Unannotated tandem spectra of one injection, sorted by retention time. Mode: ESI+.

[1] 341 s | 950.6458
major (33-100%): [577.5170, 950.6414]
moderate (8-33%): [313.2734, 339.2893, 595.5296]
minor (0-8%): [415.2625, 603.5342, 730.5403, 771.5640, 932.5764]

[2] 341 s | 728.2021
major (33-100%): [184.0719, 547.4714]
moderate (8-33%): [429.1724, 476.3145, 587.5459, 601.3696, 726.4819]
minor (0-8%): [565.4836, 655.2900, 704.5010]

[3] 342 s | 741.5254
major (33-100%): [552.5071, 730.5388]
moderate (8-33%): [184.0725, 569.4538, 600.5047, 693.4429, 741.5253]
minor (0-8%): [547.4729, 731.5394]

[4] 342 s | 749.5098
major (33-100%): [749.5124]
moderate (8-33%): [476.3151]
minor (0-8%): [184.0742, 547.4687, 564.5056, 622.4005, 709.4108, 730.5307, 731.5677, 747.1257]

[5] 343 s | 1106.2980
major (33-100%): [730.5341, 752.5215, 1106.2855]
moderate (8-33%): [184.0717, 693.4414, 731.5359]
minor (0-8%): [547.4651, 577.5175, 753.5427]

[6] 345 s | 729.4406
major (33-100%): [184.0728]
moderate (8-33%): [185.0747, 429.1666, 547.4697, 548.4743]
minor (0-8%): [476.3103, 477.3097, 494.3255, 575.5059, 588.5429]

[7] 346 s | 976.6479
major (33-100%): [339.2879, 603.5320, 976.6573]
moderate (8-33%): [621.5455, 797.5789]
minor (0-8%): [441.2817, 515.3185, 779.5641]

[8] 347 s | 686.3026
major (33-100%): [149.0221, 279.1639, 391.2838, 545.4597]
moderate (8-33%): [355.0617, 355.0768, 371.0942, 371.1144, 668.5147, 668.5388]

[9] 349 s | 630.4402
major (33-100%): [630.4383]
moderate (8-33%): [137.0585, 217.0170, 440.0778, 441.0784, 613.3927, 613.5496]
minor (0-8%): [344.3000, 595.4169, 595.4720]

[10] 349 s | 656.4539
major (33-100%): [137.0602, 576.5008, 656.4571]
moderate (8-33%): [217.0156, 559.4743, 639.4196, 639.4444]
minor (0-8%): [559.4550, 639.3083, 639.3304]

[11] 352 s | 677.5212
major (33-100%): [536.4974, 677.5153]
moderate (8-33%): [518.4879, 659.5090]
minor (0-8%): [208.2054, 352.3205]

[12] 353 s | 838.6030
major (33-100%): [780.5515]
moderate (8-33%): [184.0717, 838.6039]
minor (0-8%): [653.5465]

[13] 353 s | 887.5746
major (33-100%): [627.5349]
moderate (8-33%): [341.3033, 756.5566, 887.5632]

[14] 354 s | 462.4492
major (33-100%): [427.4135, 445.4248, 462.4536]
moderate (8-33%): [75.0452]
minor (0-8%): [97.1033, 335.3632, 341.0235]

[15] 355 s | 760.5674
major (33-100%): [760.5673]
moderate (8-33%): [184.0726, 575.5022]
minor (0-8%): [185.0753, 186.0778, 187.0810]

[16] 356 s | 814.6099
major (33-100%): [756.5533]
moderate (8-33%): [184.0727, 629.5416, 814.5987]

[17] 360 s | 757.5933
major (33-100%): [184.0723, 185.0751]
moderate (8-33%): [755.1424]
minor (0-8%): [124.9998]

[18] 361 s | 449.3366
major (33-100%): [59.0624, 449.3398]
minor (0-8%): [431.3922]

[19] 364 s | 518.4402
major (33-100%): [175.0597, 518.4341]
moderate (8-33%): [115.0381]
minor (0-8%): [97.0282]

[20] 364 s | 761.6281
major (33-100%): [703.5739]
moderate (8-33%): [184.0730]
minor (0-8%): [576.5066]

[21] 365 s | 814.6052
major (33-100%): [756.5546]
moderate (8-33%): [184.0724, 814.6001]
minor (0-8%): [629.5439]

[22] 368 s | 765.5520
major (33-100%): [624.5057]
moderate (8-33%): [623.5031]
minor (0-8%): [339.2890, 340.2925]

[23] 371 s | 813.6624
major (33-100%): [413.2655, 628.5361]
moderate (8-33%): [627.5336, 813.6528]
minor (0-8%): [341.3062, 342.3100, 423.3784]

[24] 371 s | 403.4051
major (33-100%): [403.4021]
moderate (8-33%): [75.0440, 93.0557, 174.9726]
minor (0-8%): [57.0352, 57.0722, 58.0418]

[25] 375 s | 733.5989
major (33-100%): [184.0722, 185.0746]
moderate (8-33%): [124.9995, 731.2202]
minor (0-8%): [86.0974, 184.9606, 497.3416]

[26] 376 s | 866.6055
major (33-100%): [589.5538, 606.5535]
moderate (8-33%): [605.5497, 808.5687, 849.5919, 866.6116]

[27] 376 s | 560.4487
major (33-100%): [97.0291, 157.0492, 217.0710, 560.4543]
moderate (8-33%): [139.0405]
minor (0-8%): [199.0558, 423.3939, 543.4127, 543.5378]

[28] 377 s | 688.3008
major (33-100%): [547.4717, 547.5273]
moderate (8-33%): [529.5139]
minor (0-8%): [234.2225, 529.5433, 670.5491]

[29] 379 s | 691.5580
major (33-100%): [550.4893]
moderate (8-33%): [549.4869]

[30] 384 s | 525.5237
major (33-100%): [489.5043, 507.5121, 525.5186]
moderate (8-33%): [471.4894]
minor (0-8%): [81.0721, 95.0876, 97.1029, 109.1012, 111.1157, 125.1318]

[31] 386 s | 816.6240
major (33-100%): [758.5684]
moderate (8-33%): [184.0730, 816.6206]

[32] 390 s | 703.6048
major (33-100%): [184.0728, 523.5268, 541.5381]
moderate (8-33%): [522.5235, 540.5318, 544.5080, 685.5499]
minor (0-8%): [228.2316, 686.4909]

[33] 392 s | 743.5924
major (33-100%): [602.5209]
moderate (8-33%): [601.5180]

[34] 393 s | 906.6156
major (33-100%): [603.5339, 906.6074]
moderate (8-33%): [822.5644, 888.6006]
minor (0-8%): [870.5815]

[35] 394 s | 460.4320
major (33-100%): [425.4005]
moderate (8-33%): [443.4089, 460.4362]

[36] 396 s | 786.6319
major (33-100%): [184.0727, 185.0758]
moderate (8-33%): [186.0773, 784.0837]
minor (0-8%): [124.9999]

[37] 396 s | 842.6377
major (33-100%): [784.5848]
moderate (8-33%): [184.0733, 842.6389]

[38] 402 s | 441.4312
major (33-100%): [423.4222, 441.4309]
moderate (8-33%): [424.4229]
minor (0-8%): [405.4089]

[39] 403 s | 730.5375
major (33-100%): [589.5181, 730.5429]
moderate (8-33%): [184.0727]

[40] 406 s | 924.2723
major (33-100%): [924.2723]
moderate (8-33%): [355.0674, 371.0987, 429.0876, 445.1172, 889.2394]
minor (0-8%): [281.0484, 341.0163, 503.1055, 519.1496]

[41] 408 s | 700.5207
major (33-100%): [700.5276]
moderate (8-33%): [337.2741, 364.2614, 559.5062]
minor (0-8%): [311.2575, 313.2709, 371.1048, 388.2612, 390.2775, 460.2842]

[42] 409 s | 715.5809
major (33-100%): [556.5428, 574.5554, 715.5731]
moderate (8-33%): [697.5622]
minor (0-8%): [262.2513]

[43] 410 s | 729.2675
major (33-100%): [549.5418, 711.5955]
moderate (8-33%): [184.0727, 236.2369, 237.2398, 531.5328, 548.5383, 710.5898]
minor (0-8%): [567.5538]

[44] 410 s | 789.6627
major (33-100%): [604.5372, 731.6047]
moderate (8-33%): [184.0724]

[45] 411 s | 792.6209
major (33-100%): [734.5706]
moderate (8-33%): [184.0726, 607.5620]
minor (0-8%): [651.5338]

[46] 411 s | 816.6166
major (33-100%): [756.4852, 758.5684, 816.6153]
moderate (8-33%): [184.0733, 631.5674, 713.4394]
minor (0-8%): [799.7057]

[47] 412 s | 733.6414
major (33-100%): [184.0732]
moderate (8-33%): [185.0761, 186.0770]
minor (0-8%): [574.5469, 715.5981]

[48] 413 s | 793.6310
major (33-100%): [793.6350]
moderate (8-33%): [184.0730, 652.5304, 735.5743]
minor (0-8%): [520.4385, 579.5145, 606.5469, 607.5537, 608.5657, 651.5296]

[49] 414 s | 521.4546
major (33-100%): [521.4580]
moderate (8-33%): [208.2054, 209.2083]
minor (0-8%): [196.2068, 197.2117, 226.2164, 227.2199, 237.2204, 491.4880, 503.4981]

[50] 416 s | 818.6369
major (33-100%): [760.5856]
moderate (8-33%): [184.0726, 818.6390]
minor (0-8%): [633.5790]

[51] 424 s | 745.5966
major (33-100%): [604.5377]
moderate (8-33%): [603.5348]

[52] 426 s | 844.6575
major (33-100%): [786.6017]
moderate (8-33%): [184.0734, 844.6566]

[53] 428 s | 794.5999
major (33-100%): [794.6042]
moderate (8-33%): [184.0731, 653.5517]

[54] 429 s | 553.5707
major (33-100%): [264.2679, 265.2714, 283.2828, 517.5175, 535.5275]
moderate (8-33%): [252.2686, 253.2720, 282.2794, 505.5179]
minor (0-8%): [270.2788]

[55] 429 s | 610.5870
major (33-100%): [312.2619, 338.2778, 575.4951]
moderate (8-33%): [59.0626, 311.2581, 313.2648, 337.2736, 339.2802, 593.5054]

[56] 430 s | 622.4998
major (33-100%): [379.2845, 622.5016]
moderate (8-33%): [545.4551]
minor (0-8%): [325.2376, 337.2754, 351.2555, 353.2687, 381.2996, 605.4807]

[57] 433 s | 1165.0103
major (33-100%): [574.5173, 613.4805, 1165.0117]

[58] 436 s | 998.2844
major (33-100%): [998.2845]
moderate (8-33%): [355.0706, 371.1007, 429.0895, 445.1183, 963.2535]
minor (0-8%): [281.0493, 341.0167, 503.1048, 608.5248]

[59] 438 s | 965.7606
major (33-100%): [851.7462, 868.7764, 948.7310, 965.7572]
moderate (8-33%): [121.0644, 575.5229, 695.6653, 815.7351]
minor (0-8%): [574.5156, 833.7439]

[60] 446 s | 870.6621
major (33-100%): [870.6648]
moderate (8-33%): [197.0809, 812.6165, 853.6363]
minor (0-8%): [237.1083, 592.4901, 603.5385, 835.6121, 835.6473, 853.7549]

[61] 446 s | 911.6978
major (33-100%): [797.7042, 814.7313, 894.6851, 911.7008]
moderate (8-33%): [137.0598, 643.6416, 779.6840]
minor (0-8%): [877.6646]

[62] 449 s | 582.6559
major (33-100%): [311.2585, 547.4732]
moderate (8-33%): [339.2878, 564.5307, 564.5771]
minor (0-8%): [326.3040, 528.5521, 546.5791, 565.4846]

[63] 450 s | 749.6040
major (33-100%): [608.5598]
moderate (8-33%): [606.5524, 607.5582]

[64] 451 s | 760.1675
major (33-100%): [184.0737]
minor (0-8%): [185.0764]

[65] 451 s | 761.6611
major (33-100%): [184.0733]
moderate (8-33%): [185.0761]
minor (0-8%): [186.0781, 743.6343]

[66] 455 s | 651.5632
major (33-100%): [353.2691, 354.2716, 379.2841, 380.2872, 574.4911]
moderate (8-33%): [59.0626, 634.5092]
minor (0-8%): [263.2371, 264.2411, 573.4840]

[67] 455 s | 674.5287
major (33-100%): [353.2704, 657.5097]
moderate (8-33%): [117.0533, 203.1801, 219.2224, 269.2278, 287.2363, 533.5264, 597.4804, 656.6063]

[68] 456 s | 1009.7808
major (33-100%): [895.7705, 912.8021, 992.7563, 1009.7833]
moderate (8-33%): [137.0594, 723.7026, 741.7100, 841.7471, 859.7556, 877.7679]

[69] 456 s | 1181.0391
major (33-100%): [588.5325, 615.4937, 1181.0332]

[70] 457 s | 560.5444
major (33-100%): [206.1898, 542.5300, 560.5400]
minor (0-8%): [220.2066]

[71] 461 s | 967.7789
major (33-100%): [853.7647, 870.7903, 950.7463]
moderate (8-33%): [121.0649, 697.6822, 715.6943, 817.7378, 835.7532]

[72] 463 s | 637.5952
major (33-100%): [337.2738, 338.2775, 339.2896, 340.2929, 602.5210]
moderate (8-33%): [620.5322]

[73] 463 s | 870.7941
major (33-100%): [853.7593, 870.7864]
moderate (8-33%): [121.0653, 697.6840, 817.7407]
minor (0-8%): [715.6981, 810.6013, 835.7418]

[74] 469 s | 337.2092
major (33-100%): [59.0625]

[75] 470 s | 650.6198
major (33-100%): [650.6177]
moderate (8-33%): [59.0629]
minor (0-8%): [206.1900, 351.2542, 379.2802, 381.3008, 556.5469, 574.5673, 633.5031, 633.5298]

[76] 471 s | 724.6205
major (33-100%): [451.3421, 453.3564, 549.4873, 664.4573]
moderate (8-33%): [496.2676, 552.3321, 608.3933]
minor (0-8%): [547.4760, 551.3256, 607.4021]

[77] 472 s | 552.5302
major (33-100%): [264.2671, 282.2785, 534.5253]
minor (0-8%): [239.2333, 240.2388, 252.2679, 494.2368, 496.2690, 550.7462]

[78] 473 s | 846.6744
major (33-100%): [788.6155, 846.6830]
moderate (8-33%): [575.4340, 575.5052, 603.4645, 811.7357, 829.7476]
minor (0-8%): [184.0737, 519.4411, 547.4745]

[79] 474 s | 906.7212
major (33-100%): [809.7385, 906.7195]
moderate (8-33%): [121.0648, 826.7568]
minor (0-8%): [175.1161, 826.7900, 853.7413, 871.7258, 888.7820, 889.7360]

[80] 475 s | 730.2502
major (33-100%): [589.5553]
moderate (8-33%): [184.0728, 339.2875, 392.2928]

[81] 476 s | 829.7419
major (33-100%): [811.7466, 829.7421]
moderate (8-33%): [184.0718, 492.4087, 547.4741, 793.7282, 794.6683, 811.7160, 812.7393, 812.7748]

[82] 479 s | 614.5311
major (33-100%): [579.5250]
moderate (8-33%): [313.2712, 314.2769, 315.2800, 339.2889, 340.2930, 341.2972, 342.3091, 597.5378]
minor (0-8%): [312.2613]

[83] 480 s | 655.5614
major (33-100%): [655.5596]
moderate (8-33%): [354.2705, 355.2740, 356.2785, 382.3030, 383.3032, 384.3076, 578.5071]
minor (0-8%): [381.2980, 577.5102]

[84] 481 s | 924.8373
major (33-100%): [907.8063, 924.8271]
moderate (8-33%): [121.0639, 751.7302, 871.7847, 889.7925]
minor (0-8%): [646.5314, 769.7553, 853.7614]

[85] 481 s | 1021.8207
major (33-100%): [907.8134, 924.8355, 1004.7926]
moderate (8-33%): [121.0645, 751.7325, 871.7986, 1021.8134]
minor (0-8%): [889.7836, 889.8172]

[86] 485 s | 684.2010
major (33-100%): [684.2042]
moderate (8-33%): [341.0179, 355.0702, 429.0891]
minor (0-8%): [207.0319, 221.0844, 267.0005, 281.0518, 295.1016, 400.9860]

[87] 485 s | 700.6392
major (33-100%): [682.6380, 700.6429]
minor (0-8%): [184.0726, 264.2660, 265.2625, 282.2783, 618.5136, 646.6131, 664.6129, 664.6329]

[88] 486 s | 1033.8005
major (33-100%): [643.5266, 1033.8060]
moderate (8-33%): [413.2660]

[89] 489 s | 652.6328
major (33-100%): [353.2680, 379.2835, 381.2990, 575.5027, 652.6312]
moderate (8-33%): [59.0623, 355.2838, 635.5256]
minor (0-8%): [263.2372, 576.5732]

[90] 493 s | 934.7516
major (33-100%): [934.7509]
moderate (8-33%): [837.7675, 854.7992]
minor (0-8%): [121.0654, 699.6937, 801.7373, 819.7523, 917.7254, 917.7668]

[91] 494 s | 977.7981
major (33-100%): [863.7897, 880.8113, 960.7712]
moderate (8-33%): [121.0647, 845.7637]
minor (0-8%): [587.4684, 725.7307, 845.7999, 917.5865, 943.7568]

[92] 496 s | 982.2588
major (33-100%): [982.2565]
moderate (8-33%): [355.0726, 371.1007]
minor (0-8%): [281.0474, 297.0862, 341.0179, 429.0887, 445.1179, 519.1390, 885.7689]

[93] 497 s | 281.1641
major (33-100%): [149.0232, 150.0270, 151.0272]
moderate (8-33%): [207.0920, 281.1636]
minor (0-8%): [121.0294, 206.0913]

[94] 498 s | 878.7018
major (33-100%): [878.7135]
moderate (8-33%): [437.3418, 843.7059]
minor (0-8%): [319.1370, 431.2582, 543.3819, 587.4678, 589.4864, 637.4232, 655.5128]

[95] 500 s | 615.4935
major (33-100%): [580.5368, 615.5001]
moderate (8-33%): [313.2737, 314.2774, 341.3035, 342.3071, 598.5482]
minor (0-8%): [327.2869, 328.2938]

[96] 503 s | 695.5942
major (33-100%): [695.5930]
moderate (8-33%): [59.0625, 580.5339]

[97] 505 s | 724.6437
major (33-100%): [724.6403]
moderate (8-33%): [88.1132, 664.4586]
minor (0-8%): [465.3872, 549.4744, 551.3282, 552.3295, 608.3905, 663.4503, 671.6489]

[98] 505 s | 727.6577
major (33-100%): [727.6545]
moderate (8-33%): [645.5463]
minor (0-8%): [449.3589, 659.5265, 667.4718, 686.4464]

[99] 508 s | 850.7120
major (33-100%): [850.7114]
moderate (8-33%): [577.5121]
minor (0-8%): [547.4744, 549.4801, 551.4888, 576.5060, 577.4446, 578.5303, 815.6765, 833.6959]

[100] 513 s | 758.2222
major (33-100%): [758.2228]
moderate (8-33%): [281.0515, 429.0888, 503.1084]
minor (0-8%): [147.0655, 184.0733, 221.0835, 341.0177, 355.0693, 415.0366]

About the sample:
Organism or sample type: Aedes albopictus
Treatment: short day photoperiod (8h light:16h dark), diapause
Time: 11 days post-oviposition
Method: QTOF positive mode
Material: eggs
Study: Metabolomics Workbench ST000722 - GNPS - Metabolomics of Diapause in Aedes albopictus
